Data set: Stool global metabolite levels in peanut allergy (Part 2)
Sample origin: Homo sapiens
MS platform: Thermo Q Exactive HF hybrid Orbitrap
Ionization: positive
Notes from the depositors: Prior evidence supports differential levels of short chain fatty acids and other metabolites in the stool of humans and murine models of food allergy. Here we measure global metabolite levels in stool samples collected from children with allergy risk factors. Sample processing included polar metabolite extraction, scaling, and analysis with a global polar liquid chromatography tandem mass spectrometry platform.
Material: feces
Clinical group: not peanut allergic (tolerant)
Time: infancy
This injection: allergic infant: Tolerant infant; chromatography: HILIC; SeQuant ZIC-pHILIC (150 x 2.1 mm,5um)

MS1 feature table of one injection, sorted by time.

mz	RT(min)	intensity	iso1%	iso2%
133.0613	11.62	1.8e5	-	-
269.1144	11.62	1.8e5	-	-
163.1333	11.62	1.7e5	-	-
248.0575	11.62	1.5e5	-	-
202.2285	11.62	1.2e5	-	-
225.0631	11.64	7.1e5	-	-
206.1029	11.64	4.0e5	-	-
90.0920	11.64	3.2e5	-	-
86.0605	11.64	3.1e5	-	-
96.0452	11.64	2.7e5	-	-
471.2111	11.64	1.9e5	-	-
290.1359	11.64	1.7e5	-	-
310.0967	11.64	1.5e5	-	-
360.1488	11.64	1.3e5	-	-
171.5962	11.66	7.0e5	-	-
202.0711	11.66	4.6e5	-	-
310.1145	11.66	3.5e5	13	-
268.0827	11.66	2.9e5	24	-
213.0990	11.66	2.7e5	-	-
175.0719	11.66	2.6e5	-	-
210.0977	11.66	2.5e5	-	-
471.2065	11.66	2.0e5	-	-
310.0935	11.66	1.9e5	-	-
117.0914	11.66	1.8e5	-	-
319.1988	11.66	1.8e5	-	-
430.1805	11.66	1.6e5	-	-
205.6143	11.66	1.6e5	-	-
233.1233	11.66	1.5e5	-	-
331.1226	11.66	1.4e5	-	-
74.0972	11.66	1.4e5	-	-
283.1022	11.66	1.3e5	-	-
337.1444	11.66	1.2e5	-	-
88.0765	11.66	1.2e5	-	-
128.0183	11.66	1.2e5	-	-
132.0772	11.69	5.1e5	-	-
258.1459	11.69	3.7e5	11	-
164.0673	11.69	3.5e5	-	-
116.0713	11.69	3.0e5	-	-
136.5899	11.69	3.0e5	-	-
158.0817	11.69	2.9e5	-	-
157.0975	11.69	2.9e5	-	-
268.0800	11.69	2.8e5	25	-
277.1041	11.69	2.6e5	-	-
289.1882	11.69	2.5e5	-	-
430.1839	11.69	2.2e5	-	-
162.0763	11.69	2.1e5	-	-
140.0347	11.69	2.0e5	-	-
358.1625	11.69	1.9e5	-	-
454.1945	11.69	1.7e5	-	-
133.0614	11.69	1.7e5	-	-
280.1039	11.69	1.4e5	-	-
318.1312	11.69	1.3e5	-	-
175.1491	11.69	1.3e5	-	-
149.0673	11.69	1.3e5	-	-
303.1755	11.69	1.3e5	-	-
151.0734	11.69	1.2e5	-	-
310.1114	11.71	4.3e5	11	-
258.1437	11.71	3.5e5	-	-
115.0871	11.71	3.1e5	-	-
277.1015	11.71	3.0e5	-	-
289.1854	11.71	2.9e5	-	-
250.0809	11.71	2.5e5	-	-
255.1325	11.71	2.3e5	-	-
358.1586	11.71	2.0e5	-	-
454.1916	11.71	1.9e5	-	-
244.1649	11.71	1.9e5	-	-
117.0660	11.71	1.5e5	-	-
176.0553	11.71	1.4e5	-	-
102.0555	11.74	7.4e5	-	-
118.1091	11.74	5.5e5	-	-
150.0433	11.74	3.9e5	-	-
259.0910	11.74	2.0e5	-	-
175.0659	11.74	1.6e5	-	-
169.1342	11.74	1.6e5	-	-
319.1957	11.74	1.5e5	-	-
280.1010	11.74	1.4e5	-	-
80.0371	11.74	1.4e5	-	-
303.1790	11.74	1.2e5	-	-
203.1141	11.74	1.2e5	-	-
176.1035	11.79	5.6e5	-	-
436.1829	11.79	3.6e5	-	-
133.0977	11.79	2.0e5	-	-
176.0562	11.79	1.7e5	-	-
86.0971	11.79	1.3e5	-	-
172.0978	11.79	1.2e5	-	-
287.1351	11.79	1.1e5	-	-
156.0774	11.81	2.3e5	-	-
148.0936	11.81	2.2e5	-	-
226.0812	11.81	2.2e5	-	-
142.5752	11.81	2.2e5	-	-
266.1044	11.81	1.3e5	-	-
226.0832	11.83	2.8e5	-	-
119.1133	11.83	2.4e5	-	-
171.1496	11.83	1.7e5	-	-
101.0727	11.83	1.5e5	-	-
114.0553	11.83	1.3e5	-	-
118.0400	11.86	5.5e5	-	-
142.0867	11.86	4.0e5	-	-
188.0562	11.86	3.2e5	-	-
100.0586	11.86	2.9e5	-	-
134.0452	11.86	2.4e5	-	-
118.1651	11.86	2.3e5	-	-
96.0814	11.86	1.6e5	-	-
107.8726	11.86	1.5e5	-	-
80.0631	11.86	1.3e5	-	-
329.1724	11.88	7.5e5	25	-
101.0785	11.88	3.6e5	-	-
203.1398	11.88	3.0e5	-	-
118.0545	11.88	2.6e5	-	-
69.0343	11.88	1.7e5	-	-
354.2855	11.88	1.6e5	-	-
118.0462	11.88	1.5e5	-	-
107.8739	11.88	1.3e5	-	-
118.3914	11.91	4.2e5	-	-
117.8057	11.91	3.9e5	-	-
118.3684	11.91	3.3e5	-	-
213.0577	11.91	2.6e5	-	-
118.1330	11.93	7.6e5	-	-
435.1901	11.93	6.5e5	-	-
100.0579	11.93	5.7e5	-	-
117.7832	11.93	5.4e5	38	-
271.1410	11.93	2.9e5	-	-
104.0517	11.93	1.8e5	-	-
94.0457	11.93	1.7e5	-	-
118.3924	11.96	7.4e5	-	-
148.0972	11.96	5.6e5	-	-
82.0658	11.96	4.9e5	-	-
329.1752	11.96	4.8e5	-	-
235.1655	11.96	2.1e5	-	-
338.1463	11.96	2.0e5	-	-
121.7847	11.96	1.9e5	-	-
77.9422	11.96	1.6e5	-	-
142.0865	11.98	4.5e5	-	-
220.0824	11.98	3.3e5	-	-
118.4886	11.98	1.7e5	-	-
100.0948	12.00	3.7e5	-	-
258.1561	12.00	1.6e5	-	-
142.0869	12.03	3.4e5	-	-
118.3686	12.03	2.9e5	-	-
338.1430	12.03	2.2e5	-	-
143.0908	12.03	2.2e5	-	-
117.6866	12.03	1.5e5	-	-
139.0555	12.05	2.6e5	-	-
333.1860	12.05	2.6e5	-	-
244.2009	12.05	2.4e5	-	-
301.1490	12.05	2.1e5	-	-
187.1804	12.05	1.7e5	-	-
346.2064	12.05	1.2e5	-	-
101.0423	12.07	4.3e5	-	-
86.0971	12.07	1.9e5	-	-
315.1759	12.07	1.9e5	-	-
266.1220	12.09	5.8e5	-	-
148.0973	12.09	5.3e5	-	-
230.1232	12.09	3.9e5	-	-
131.0819	12.09	2.3e5	-	-
255.1349	12.12	7.4e5	20	-
118.3926	12.12	3.6e5	-	-
260.1253	12.12	3.2e5	-	-
320.1438	12.12	2.8e5	-	-
79.0438	12.12	2.3e5	-	-
244.2032	12.12	2.1e5	-	-
252.0992	12.12	1.8e5	-	-
97.9919	12.12	1.8e5	-	-
310.1147	12.12	1.7e5	-	-
176.0923	12.12	1.2e5	-	-
229.3582	12.12	1.2e5	-	-
255.1326	12.13	7.6e5	20	-
76.0401	12.13	5.8e5	-	-
266.1246	12.13	4.3e5	-	-
260.1229	12.13	3.2e5	-	-
231.1832	12.13	2.6e5	-	-
216.0635	12.13	2.4e5	-	-
313.1017	12.13	1.5e5	-	-
252.0963	12.13	1.4e5	-	-
138.1028	12.13	1.4e5	-	-
88.0400	12.13	1.3e5	-	-
331.1228	12.13	1.2e5	-	-
230.2505	12.16	3.3e5	-	-
230.1243	12.16	2.9e5	20	-
212.1766	12.16	2.6e5	-	-
132.1023	12.16	2.4e5	-	-
281.1411	12.16	1.7e5	-	-
454.1914	12.16	1.3e5	-	-
291.1172	12.19	3.9e5	-	-
146.1181	12.19	1.6e5	-	-
360.1979	12.19	1.4e5	-	-
146.9809	12.19	1.3e5	-	-
215.1224	12.19	1.3e5	-	-
241.0806	12.19	1.3e5	-	-
163.1332	12.19	1.1e5	-	-
276.1676	12.21	5.9e5	14	-
219.0968	12.21	3.4e5	-	-
238.0928	12.21	2.4e5	-	-
206.1032	12.21	2.2e5	-	-
288.1174	12.21	1.3e5	-	-
219.0983	12.23	4.5e5	-	-
291.1200	12.23	3.8e5	-	-
213.0985	12.23	1.9e5	-	-
120.0659	12.23	1.4e5	-	-
206.1017	12.23	1.2e5	-	-
